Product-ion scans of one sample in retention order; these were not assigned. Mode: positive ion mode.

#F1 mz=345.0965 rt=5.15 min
[87.078, 7], [156.113, 15], [163.073, 11], [166.998, 14], [177.019, 10], [222.869, 9], [227.017, 7], [245.059, 9], [247.071, 13], [256.062, 9], [266.946, 7], [278.923, 10], [286.044, 10], [297.966, 8], [301.063, 18], [303.112, 10], [312.059, 14], [316.052, 5], [329.063, 9], [330.072, 30], [332.047, 8], [343.189, 10], [345.100, 100]

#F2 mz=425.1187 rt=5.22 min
[110.973, 6], [192.924, 14], [194.973, 8], [333.168, 11], [359.001, 5], [367.016, 9], [395.038, 9], [395.076, 34], [396.051, 9], [397.074, 7], [410.086, 9], [410.297, 11], [411.099, 5], [425.115, 100]

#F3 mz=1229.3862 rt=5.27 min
[395.072, 16], [396.073, 4], [410.096, 6], [425.119, 100], [426.122, 20], [827.252, 15], [828.263, 5]

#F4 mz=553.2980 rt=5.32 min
[111.076, 6], [140.996, 6], [156.044, 4], [157.045, 7], [158.988, 3], [180.883, 3], [185.035, 5], [185.951, 3], [186.044, 5], [197.105, 4], [203.048, 4], [212.076, 4], [243.120, 6], [259.075, 5], [284.937, 5], [290.046, 5], [351.182, 5], [375.056, 4], [380.070, 4], [411.100, 4], [418.017, 4], [455.211, 5], [480.188, 4], [488.149, 3], [495.067, 4], [520.292, 5], [520.552, 3], [553.297, 100]

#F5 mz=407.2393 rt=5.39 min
[93.066, 2], [105.072, 2], [111.044, 2], [188.017, 2], [188.117, 1], [189.111, 2], [189.164, 2], [197.081, 1], [201.111, 1], [276.215, 2], [286.102, 1], [314.289, 3], [335.003, 2], [355.002, 2], [359.064, 1], [366.932, 1], [367.251, 3], [369.159, 2], [369.211, 2], [370.070, 2], [371.242, 3], [372.217, 2], [375.101, 2], [386.258, 2], [387.176, 2], [405.115, 2], [405.219, 4], [407.239, 100]

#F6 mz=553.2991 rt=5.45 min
[217.194, 10], [247.083, 6], [264.148, 9], [271.104, 12], [324.879, 5], [331.093, 7], [371.100, 9], [373.148, 8], [389.240, 22], [397.015, 11], [407.132, 9], [415.206, 12], [466.234, 10], [509.094, 12], [512.037, 15], [535.278, 8], [551.281, 71], [553.301, 100]

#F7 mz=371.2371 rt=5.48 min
[117.090, 10], [123.113, 8], [181.123, 10], [186.113, 8], [187.144, 4], [230.913, 10], [263.940, 8], [268.971, 7], [285.010, 7], [305.121, 4], [314.041, 10], [345.057, 6], [371.239, 100]

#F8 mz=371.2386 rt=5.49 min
[123.111, 8], [183.023, 6], [211.035, 7], [259.058, 6], [260.278, 7], [277.207, 7], [282.120, 6], [282.967, 6], [283.111, 6], [293.208, 7], [294.067, 7], [298.971, 9], [318.144, 8], [327.220, 8], [333.035, 7], [333.155, 8], [345.736, 7], [348.158, 6], [349.191, 11], [351.251, 8], [352.238, 7], [355.240, 7], [363.190, 6], [364.096, 6], [365.076, 9], [367.145, 7], [369.235, 10], [371.240, 100]

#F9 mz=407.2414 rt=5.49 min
[136.116, 7], [159.115, 7], [266.042, 4], [267.088, 7], [267.162, 6], [279.021, 7], [285.101, 8], [288.113, 7], [339.064, 8], [344.729, 9], [359.102, 5], [367.173, 4], [368.344, 8], [381.164, 16], [385.092, 7], [387.264, 7], [405.221, 7], [407.239, 100]

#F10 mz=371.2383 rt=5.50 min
[107.077, 8], [143.110, 6], [163.108, 8], [179.142, 8], [183.119, 7], [193.046, 5], [193.095, 10], [194.010, 8], [229.072, 5], [229.144, 5], [245.156, 6], [250.881, 5], [260.972, 7], [263.984, 6], [265.209, 6], [267.088, 6], [269.085, 6], [270.994, 4], [284.128, 9], [290.979, 7], [293.954, 9], [308.041, 5], [325.154, 7], [335.916, 7], [360.060, 6], [371.240, 100]

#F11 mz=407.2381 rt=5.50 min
[81.066, 9], [119.081, 8], [137.053, 8], [156.085, 8], [175.141, 7], [187.019, 10], [243.090, 14], [306.974, 6], [319.960, 7], [336.199, 8], [353.092, 7], [354.140, 4], [371.276, 4], [381.919, 5], [387.245, 9], [405.218, 5], [407.239, 100]

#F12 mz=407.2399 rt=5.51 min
[177.039, 7], [177.066, 11], [221.894, 7], [258.880, 4], [281.001, 9], [295.172, 13], [321.107, 10], [350.662, 6], [373.014, 7], [389.650, 13], [398.701, 6], [405.184, 15], [405.221, 12], [407.239, 100]

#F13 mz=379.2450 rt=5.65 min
[81.072, 4], [133.092, 7], [178.992, 6], [197.004, 4], [216.068, 4], [241.023, 5], [246.133, 5], [269.123, 5], [271.065, 4], [312.130, 6], [326.082, 6], [348.042, 4], [368.666, 6], [375.009, 3], [377.105, 6], [379.246, 100]

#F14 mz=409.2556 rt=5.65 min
[190.113, 11], [194.979, 7], [207.173, 4], [208.096, 6], [225.048, 7], [228.125, 9], [233.016, 8], [241.062, 7], [263.098, 6], [278.072, 7], [287.070, 7], [301.062, 11], [325.090, 6], [337.131, 4], [345.240, 7], [356.153, 13], [375.105, 5], [387.939, 4], [397.068, 7], [407.202, 7], [407.243, 6], [409.255, 100]

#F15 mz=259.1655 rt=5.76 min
[98.972, 7], [105.034, 10], [107.087, 7], [119.080, 7], [122.047, 8], [126.974, 8], [130.997, 7], [133.099, 9], [135.113, 9], [136.911, 10], [156.093, 8], [163.029, 9], [163.073, 14], [167.084, 11], [177.053, 7], [181.147, 8], [188.069, 10], [195.107, 6], [218.021, 9], [219.041, 15], [225.083, 7], [230.023, 10], [234.102, 10], [241.040, 13], [241.108, 13], [241.144, 14], [245.055, 11], [259.162, 100]

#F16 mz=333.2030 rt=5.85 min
[172.084, 17], [221.096, 10], [256.928, 14], [269.011, 11], [288.146, 12], [301.994, 8], [329.079, 9], [331.217, 33], [333.204, 100]

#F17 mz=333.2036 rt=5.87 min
[76.039, 5], [176.912, 4], [214.095, 5], [225.916, 6], [250.021, 7], [268.988, 5], [316.062, 3], [329.839, 3], [331.151, 9], [331.208, 12], [333.203, 100]

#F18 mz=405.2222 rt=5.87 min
[177.010, 9], [187.031, 11], [197.050, 16], [250.094, 13], [255.092, 11], [259.089, 8], [263.149, 12], [269.171, 10], [270.040, 6], [296.074, 11], [308.136, 12], [344.205, 12], [368.131, 5], [373.083, 9], [373.139, 8], [380.155, 8], [386.221, 7], [403.014, 7], [405.226, 100]

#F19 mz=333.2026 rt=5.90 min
[105.032, 4], [149.056, 10], [150.046, 5], [158.926, 4], [165.090, 4], [179.107, 5], [185.073, 8], [195.100, 4], [195.141, 4], [203.112, 5], [241.142, 4], [242.155, 4], [248.159, 4], [257.186, 4], [269.078, 7], [273.094, 5], [275.117, 6], [283.184, 7], [287.979, 8], [297.016, 7], [308.931, 5], [323.090, 4], [323.144, 37], [323.191, 6], [324.158, 4], [328.900, 4], [331.211, 15], [333.206, 100]

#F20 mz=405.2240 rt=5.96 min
[101.093, 6], [133.971, 6], [164.916, 7], [175.128, 5], [177.056, 11], [202.055, 10], [217.052, 6], [233.059, 13], [265.125, 10], [271.056, 9], [271.079, 10], [309.136, 6], [313.052, 6], [332.066, 9], [348.077, 12], [357.056, 6], [358.058, 10], [371.219, 5], [373.078, 8], [375.072, 8], [389.094, 11], [403.144, 4], [403.169, 5], [405.223, 100]

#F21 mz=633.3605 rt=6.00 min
[226.082, 13], [227.059, 7], [229.038, 6], [239.011, 6], [285.107, 9], [323.144, 100], [323.293, 8], [324.147, 15], [325.156, 7], [333.201, 26], [334.205, 12], [354.997, 6], [388.833, 7], [403.080, 8], [424.257, 7], [485.376, 5], [523.465, 10], [529.256, 8], [538.213, 6], [615.340, 6], [633.368, 13]

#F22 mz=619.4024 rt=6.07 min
[119.084, 5], [154.085, 5], [192.959, 5], [294.026, 7], [317.209, 4], [322.273, 5], [323.142, 16], [323.186, 4], [332.153, 4], [334.864, 6], [336.139, 5], [349.260, 5], [389.143, 6], [395.041, 5], [459.154, 6], [515.215, 8], [532.903, 4], [533.224, 4], [536.308, 9], [542.400, 7], [573.195, 5], [586.384, 6], [591.463, 6], [616.286, 6], [617.118, 4], [617.285, 5], [617.374, 6], [619.402, 100]

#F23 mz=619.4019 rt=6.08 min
[109.101, 6], [184.127, 7], [197.110, 7], [207.173, 5], [233.017, 7], [251.102, 4], [282.988, 5], [312.930, 6], [313.023, 4], [318.971, 4], [322.962, 4], [363.979, 6], [411.163, 5], [417.186, 5], [425.356, 5], [447.212, 4], [449.264, 4], [483.130, 5], [499.432, 5], [528.807, 5], [548.317, 6], [574.780, 4], [599.415, 4], [612.847, 4], [617.123, 6], [617.326, 4], [617.390, 12], [619.401, 100]

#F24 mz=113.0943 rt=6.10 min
[83.081, 11], [95.083, 42], [113.095, 100]

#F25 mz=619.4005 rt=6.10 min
[133.968, 6], [175.108, 4], [176.148, 5], [182.977, 9], [203.142, 6], [245.960, 5], [278.986, 4], [293.110, 6], [311.944, 5], [331.124, 4], [333.170, 5], [341.048, 10], [349.086, 5], [369.151, 4], [421.891, 7], [437.206, 7], [438.199, 5], [481.058, 7], [487.188, 7], [489.124, 6], [501.217, 7], [533.210, 6], [557.742, 9], [605.078, 4], [616.514, 4], [617.267, 6], [617.387, 4], [619.403, 100]

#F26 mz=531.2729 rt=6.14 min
[111.042, 4], [115.045, 3], [118.086, 12], [119.084, 100], [120.087, 19], [131.084, 3], [133.043, 4], [133.060, 9], [143.089, 3], [163.109, 4], [187.109, 4], [188.986, 4], [229.120, 3], [237.171, 5], [253.162, 3], [263.134, 16], [397.187, 5], [397.218, 4], [411.179, 3], [413.171, 5], [430.191, 6], [529.384, 5]

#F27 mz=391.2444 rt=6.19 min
[265.130, 2], [281.022, 2], [300.055, 4], [316.056, 3], [328.207, 4], [329.081, 2], [335.189, 2], [336.115, 3], [343.036, 2], [348.101, 2], [348.178, 3], [351.196, 4], [352.196, 3], [356.083, 3], [357.099, 3], [359.082, 3], [360.088, 5], [371.212, 2], [373.900, 2], [374.098, 2], [375.224, 3], [389.121, 13], [391.243, 100]

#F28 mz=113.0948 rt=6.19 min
[86.976, 12], [95.085, 64], [113.094, 100]

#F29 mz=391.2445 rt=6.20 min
[81.069, 6], [85.053, 12], [149.096, 7], [165.993, 5], [179.930, 5], [189.114, 4], [219.079, 6], [236.995, 6], [269.109, 5], [293.148, 6], [328.086, 4], [331.076, 7], [331.195, 5], [337.225, 5], [341.061, 9], [343.050, 5], [345.020, 4], [351.102, 5], [353.167, 7], [356.092, 13], [359.075, 14], [360.075, 9], [361.072, 4], [372.048, 5], [374.110, 5], [389.120, 40], [389.241, 5], [391.246, 100]

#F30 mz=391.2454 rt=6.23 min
[166.925, 8], [185.978, 11], [203.107, 20], [205.076, 10], [217.050, 5], [247.090, 12], [259.061, 10], [277.216, 14], [285.070, 9], [286.074, 8], [287.110, 11], [315.045, 6], [323.109, 11], [328.088, 15], [332.082, 9], [341.040, 10], [344.046, 12], [356.083, 9], [359.075, 30], [364.249, 8], [374.089, 13], [374.127, 7], [383.074, 7], [389.054, 14], [389.119, 100], [389.188, 12], [391.244, 47]

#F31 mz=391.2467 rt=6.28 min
[81.070, 2], [98.972, 2], [161.026, 2], [163.075, 2], [175.036, 2], [221.118, 2], [247.141, 2], [262.126, 2], [263.947, 2], [265.060, 2], [292.093, 2], [303.023, 2], [311.045, 2], [348.214, 2], [351.213, 3], [352.079, 2], [356.121, 2], [358.172, 4], [359.073, 8], [361.061, 3], [362.243, 2], [377.054, 2], [377.227, 3], [378.167, 2], [379.157, 3], [389.122, 25], [389.250, 5], [391.245, 100]

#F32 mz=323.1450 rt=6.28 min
[135.118, 7], [145.050, 10], [160.088, 7], [163.046, 14], [190.036, 6], [227.056, 7], [257.077, 11], [279.117, 7], [293.136, 6], [321.246, 4], [323.148, 100]

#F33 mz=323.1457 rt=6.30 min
[123.117, 5], [147.055, 14], [181.007, 10], [184.874, 12], [186.992, 5], [198.853, 6], [227.143, 5], [233.969, 7], [303.076, 5], [304.979, 5], [320.108, 6], [321.137, 5], [321.228, 6], [323.144, 100]

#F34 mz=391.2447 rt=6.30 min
[191.057, 3], [233.077, 5], [235.189, 5], [247.135, 3], [251.179, 3], [264.155, 4], [293.143, 3], [308.965, 3], [310.088, 5], [330.041, 3], [338.114, 5], [338.193, 3], [342.078, 2], [343.143, 3], [349.161, 2], [349.224, 3], [351.149, 3], [358.238, 2], [359.074, 11], [362.062, 3], [368.969, 4], [371.013, 3], [388.178, 4], [388.871, 3], [389.126, 31], [389.216, 5], [389.252, 3], [391.245, 100]

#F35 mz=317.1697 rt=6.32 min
[119.081, 7], [125.130, 8], [135.074, 7], [135.113, 6], [142.056, 7], [148.090, 6], [157.028, 6], [164.086, 8], [169.070, 10], [177.038, 6], [177.092, 6], [182.046, 7], [193.139, 8], [202.105, 6], [204.016, 7], [206.069, 7], [209.122, 10], [235.199, 7], [240.065, 6], [242.103, 9], [256.086, 7], [269.134, 16], [281.027, 6], [291.177, 7], [294.981, 6], [299.257, 6], [301.097, 6], [317.172, 100]

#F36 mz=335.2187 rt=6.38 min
[81.071, 4], [93.067, 5], [117.068, 7], [154.930, 4], [159.006, 4], [171.116, 4], [180.102, 5], [203.112, 4], [206.036, 5], [209.121, 4], [216.110, 5], [226.145, 4], [231.089, 4], [235.093, 4], [261.113, 4], [284.150, 5], [285.698, 4], [292.052, 4], [293.120, 5], [301.022, 4], [307.140, 4], [311.128, 5], [323.126, 8], [327.225, 5], [329.032, 6], [329.137, 6], [333.203, 6], [335.219, 100]

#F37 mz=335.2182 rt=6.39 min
[145.024, 8], [155.972, 6], [169.087, 6], [191.028, 7], [203.113, 5], [211.063, 6], [219.128, 7], [221.149, 8], [228.977, 6], [261.043, 5], [261.081, 8], [269.035, 5], [269.142, 7], [270.895, 5], [273.000, 5], [276.870, 5], [287.248, 5], [289.170, 6], [296.059, 6], [311.048, 8], [317.180, 5], [318.171, 5], [318.695, 10], [319.213, 7], [322.029, 5], [323.134, 8], [329.106, 6], [335.218, 100]

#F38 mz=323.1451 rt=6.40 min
[133.024, 6], [143.091, 9], [162.948, 11], [186.096, 5], [193.012, 6], [208.058, 9], [210.885, 7], [213.114, 5], [234.186, 4], [275.230, 7], [321.169, 7], [323.146, 100]

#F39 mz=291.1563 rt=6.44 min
[81.072, 8], [84.958, 8], [85.101, 14], [95.083, 10], [111.079, 10], [112.994, 13], [135.125, 18], [139.074, 12], [145.101, 9], [162.041, 10], [176.020, 19], [178.072, 12], [184.951, 10], [219.171, 13], [220.027, 11], [224.938, 12], [225.074, 12], [228.054, 10], [235.082, 16], [245.085, 19], [264.025, 12], [267.030, 11], [267.176, 9], [269.271, 9], [276.134, 13], [277.215, 10], [282.965, 11], [291.153, 100]

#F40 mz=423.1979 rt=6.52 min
[175.111, 8], [223.139, 13], [295.067, 9], [323.089, 12], [337.142, 10], [397.139, 17], [404.080, 5], [423.196, 100]

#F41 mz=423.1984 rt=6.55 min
[117.090, 3], [123.115, 3], [144.030, 6], [173.006, 5], [188.116, 5], [195.037, 4], [223.087, 4], [233.179, 6], [233.990, 6], [247.152, 4], [251.166, 4], [269.168, 4], [291.215, 5], [313.375, 5], [323.971, 4], [335.039, 3], [341.959, 3], [360.987, 4], [365.790, 3], [365.833, 3], [371.126, 4], [372.135, 4], [383.164, 4], [392.160, 3], [397.310, 3], [398.185, 3], [404.190, 5], [423.197, 100]

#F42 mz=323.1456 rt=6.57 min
[93.065, 9], [113.088, 14], [149.009, 10], [150.931, 8], [193.143, 15], [201.903, 15], [263.161, 5], [321.163, 7], [323.142, 100]

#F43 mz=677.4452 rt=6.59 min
[167.109, 7], [216.055, 4], [245.923, 7], [264.054, 5], [297.163, 3], [297.950, 7], [331.119, 7], [351.194, 6], [390.085, 6], [412.179, 6], [507.999, 5], [510.585, 6], [534.027, 5], [553.165, 6], [557.206, 6], [584.468, 9], [585.307, 5], [594.129, 3], [656.266, 6], [674.031, 6], [675.441, 12], [677.445, 100]

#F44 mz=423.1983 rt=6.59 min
[169.014, 6], [184.119, 6], [223.090, 10], [242.104, 4], [243.082, 7], [293.174, 6], [295.097, 5], [310.134, 6], [350.681, 4], [377.019, 6], [379.193, 5], [423.194, 100]

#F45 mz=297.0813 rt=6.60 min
[75.018, 12], [75.031, 12], [91.052, 10], [116.001, 12], [145.028, 16], [180.978, 10], [186.210, 12], [191.000, 15], [207.031, 13], [209.011, 15], [225.042, 61], [226.043, 12], [248.989, 16], [249.005, 13], [249.987, 11], [265.016, 36], [266.027, 13], [266.997, 32], [267.997, 21], [268.992, 12], [274.906, 14], [275.282, 19], [281.051, 77], [282.047, 13], [282.992, 11], [283.029, 100], [284.029, 16], [285.032, 14]

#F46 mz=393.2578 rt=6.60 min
[206.061, 6], [235.114, 5], [242.025, 5], [254.073, 7], [333.167, 5], [341.128, 5], [349.946, 6], [353.165, 3], [365.065, 4], [371.028, 4], [371.049, 4], [373.048, 3], [379.204, 4], [391.001, 4], [393.259, 100]

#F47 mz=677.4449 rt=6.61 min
[195.090, 14], [195.131, 11], [285.893, 6], [292.236, 5], [301.168, 8], [317.201, 8], [337.072, 15], [365.921, 10], [370.887, 6], [381.015, 13], [381.939, 9], [390.984, 6], [396.962, 11], [406.146, 7], [412.097, 8], [448.214, 5], [451.216, 9], [454.701, 8], [456.132, 12], [462.201, 10], [489.225, 11], [496.316, 10], [498.007, 8], [514.132, 6], [535.134, 7], [581.086, 8], [673.833, 9], [677.442, 100]

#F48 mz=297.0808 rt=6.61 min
[96.087, 10], [119.082, 23], [121.102, 14], [159.004, 14], [190.995, 12], [208.035, 10], [209.010, 28], [225.042, 59], [226.042, 22], [227.021, 22], [232.933, 9], [235.021, 12], [238.949, 11], [248.981, 17], [250.965, 14], [252.984, 16], [257.103, 16], [261.223, 15], [265.026, 29], [266.017, 20], [266.995, 94], [267.995, 24], [281.025, 17], [281.050, 100], [282.050, 9], [282.982, 9], [283.029, 66], [285.064, 12]

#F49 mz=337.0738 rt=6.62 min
[130.075, 9], [173.136, 6], [196.036, 11], [206.978, 6], [265.972, 7], [276.713, 6], [297.080, 6], [299.060, 5], [335.233, 14], [337.073, 100]

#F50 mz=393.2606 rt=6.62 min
[131.008, 16], [206.958, 14], [208.979, 6], [253.075, 6], [286.106, 8], [293.157, 10], [303.120, 5], [329.684, 7], [333.959, 8], [371.047, 10], [373.042, 12], [391.075, 17], [393.261, 100]

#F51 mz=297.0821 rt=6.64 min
[117.090, 31], [187.023, 48], [202.059, 27], [228.997, 26], [265.026, 36], [266.983, 21], [268.980, 22], [279.903, 12], [281.049, 100], [282.057, 25], [283.029, 37], [295.130, 15]

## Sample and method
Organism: Citrus sinensis
Mass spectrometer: maXis 4G
This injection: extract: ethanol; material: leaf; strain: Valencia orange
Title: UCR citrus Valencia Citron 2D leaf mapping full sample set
